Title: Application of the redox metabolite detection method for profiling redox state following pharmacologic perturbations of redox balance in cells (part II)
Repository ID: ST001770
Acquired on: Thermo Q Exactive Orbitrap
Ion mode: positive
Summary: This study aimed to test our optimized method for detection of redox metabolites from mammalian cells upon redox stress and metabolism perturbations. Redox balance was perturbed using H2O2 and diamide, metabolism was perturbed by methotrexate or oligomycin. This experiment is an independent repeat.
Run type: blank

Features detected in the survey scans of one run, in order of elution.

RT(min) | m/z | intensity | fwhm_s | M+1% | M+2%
2.86 | 400.305 | 3.7e4 | 50 | - | -
2.86 | 415.041 | 3.5e4 | 13 | - | -
2.86 | 206.066 | 3.5e4 | 22 | - | -
2.86 | 399.393 | 3.3e4 | 31 | - | -
2.86 | 262.143 | 3.2e4 | 33 | - | -
2.86 | 113.060 | 3.2e4 | 17 | - | -
2.86 | 128.082 | 3.1e4 | 11 | - | -
2.86 | 210.181 | 3.1e4 | 13 | - | -
2.90 | 304.175 | 4.2e4 | 42 | - | -
2.90 | 478.388 | 4.0e4 | 13 | - | -
2.90 | 191.128 | 4.0e4 | 20 | - | -
2.90 | 196.126 | 3.8e4 | 13 | - | -
2.90 | 345.886 | 3.6e4 | 9 | - | -
2.90 | 127.075 | 3.2e4 | 15 | - | -
2.90 | 116.053 | 3.1e4 | 20 | - | -
2.94 | 108.055 | 3.7e4 | 33 | - | -
2.94 | 213.196 | 3.0e4 | 13 | - | -
2.97 | 204.087 | 4.0e4 | 15 | - | -
2.97 | 577.412 | 3.6e4 | 22 | - | -
2.97 | 168.138 | 3.3e4 | 11 | - | -
2.97 | 183.101 | 3.1e4 | 15 | - | -
2.97 | 237.169 | 2.8e4 | 11 | - | -
3.01 | 184.001 | 3.9e4 | 9 | - | -
3.01 | 151.086 | 3.5e4 | 24 | - | -
3.01 | 458.347 | 3.4e4 | 9 | - | -
3.01 | 371.028 | 3.4e4 | 11 | - | -
3.01 | 612.180 | 3.4e4 | 9 | - | -
3.01 | 159.157 | 3.0e4 | 9 | - | -
3.01 | 278.202 | 2.9e4 | 9 | - | -
3.01 | 135.080 | 2.7e4 | 11 | - | -
3.04 | 177.091 | 4.2e4 | 48 | - | -
3.04 | 153.050 | 3.8e4 | 9 | - | -
3.04 | 214.252 | 3.7e4 | 11 | - | -
3.04 | 232.010 | 3.6e4 | 11 | - | -
3.04 | 181.923 | 3.4e4 | 13 | - | -
3.04 | 125.096 | 3.3e4 | 11 | - | -
3.04 | 308.278 | 2.1e4 | 7 | - | -
3.08 | 130.086 | 3.2e4 | 11 | - | -
3.08 | 314.146 | 3.0e4 | 9 | - | -
3.08 | 665.463 | 2.8e4 | 15 | - | -
3.12 | 73.065 | 4.1e4 | 13 | - | -
3.12 | 590.425 | 4.0e4 | 26 | - | -
3.12 | 87.092 | 4.0e4 | 15 | - | -
3.12 | 482.271 | 3.9e4 | 15 | - | -
3.12 | 101.060 | 3.9e4 | 46 | - | -
3.12 | 295.226 | 3.2e4 | 9 | - | -
3.12 | 178.035 | 3.2e4 | 11 | - | -
3.15 | 207.174 | 3.6e4 | 17 | - | -
3.15 | 441.270 | 3.4e4 | 11 | - | -
3.15 | 550.216 | 3.1e4 | 13 | - | -
3.19 | 126.091 | 4.2e4 | 17 | - | -
3.19 | 388.253 | 4.0e4 | 35 | - | -
3.19 | 289.273 | 3.9e4 | 17 | - | -
3.19 | 166.097 | 3.8e4 | 57 | - | -
3.19 | 344.315 | 3.4e4 | 9 | - | -
3.19 | 136.087 | 3.2e4 | 20 | - | -
3.19 | 244.118 | 3.2e4 | 9 | - | -
3.23 | 187.180 | 3.7e4 | 28 | - | -
3.23 | 533.386 | 3.5e4 | 13 | - | -
3.23 | 202.921 | 3.1e4 | 9 | - | -
3.23 | 153.127 | 3.0e4 | 15 | - | -
3.34 | 212.084 | 4.1e4 | 20 | - | -
3.34 | 368.962 | 4.1e4 | 31 | - | -
3.34 | 253.179 | 3.8e4 | 37 | - | -
3.34 | 416.372 | 3.2e4 | 9 | - | -
3.34 | 213.159 | 3.1e4 | 9 | - | -
3.34 | 237.169 | 2.8e4 | 13 | - | -
3.37 | 236.221 | 3.9e4 | 39 | - | -
3.37 | 287.221 | 3.5e4 | 11 | - | -
3.37 | 184.001 | 3.1e4 | 9 | - | -
3.41 | 371.028 | 3.9e4 | 22 | - | -
3.41 | 139.106 | 3.5e4 | 17 | - | -
3.41 | 153.050 | 3.3e4 | 11 | - | -
3.41 | 322.294 | 3.0e4 | 9 | - | -
3.41 | 215.076 | 2.9e4 | 13 | - | -
3.45 | 183.017 | 4.1e4 | 55 | - | -
3.45 | 151.975 | 4.1e4 | 87 | - | -
3.45 | 463.146 | 4.0e4 | 22 | - | -
3.45 | 590.424 | 4.0e4 | 15 | - | -
3.45 | 429.320 | 3.9e4 | 17 | - | -
3.45 | 520.484 | 3.8e4 | 11 | - | -
3.45 | 472.362 | 3.7e4 | 9 | - | -
3.45 | 424.362 | 3.4e4 | 31 | - | -
3.45 | 139.075 | 3.1e4 | 26 | - | -
3.45 | 114.111 | 2.8e4 | 20 | - | -
3.48 | 238.199 | 4.0e4 | 11 | - | -
3.48 | 168.977 | 4.0e4 | 37 | - | -
3.48 | 456.306 | 3.7e4 | 11 | - | -
3.48 | 442.003 | 3.5e4 | 17 | - | -
3.48 | 388.253 | 3.2e4 | 11 | - | -
3.48 | 223.063 | 3.1e4 | 11 | - | -
3.48 | 267.171 | 3.1e4 | 13 | - | -
3.48 | 209.164 | 2.8e4 | 13 | - | -
3.52 | 125.107 | 4.3e4 | 15 | - | -
3.52 | 102.091 | 4.3e4 | 133 | - | -
3.52 | 471.104 | 4.3e4 | 35 | - | -
3.52 | 710.590 | 4.0e4 | 9 | - | -
3.52 | 621.437 | 3.8e4 | 20 | - | -
3.52 | 191.128 | 3.4e4 | 22 | - | -
3.52 | 143.039 | 2.5e4 | 11 | - | -
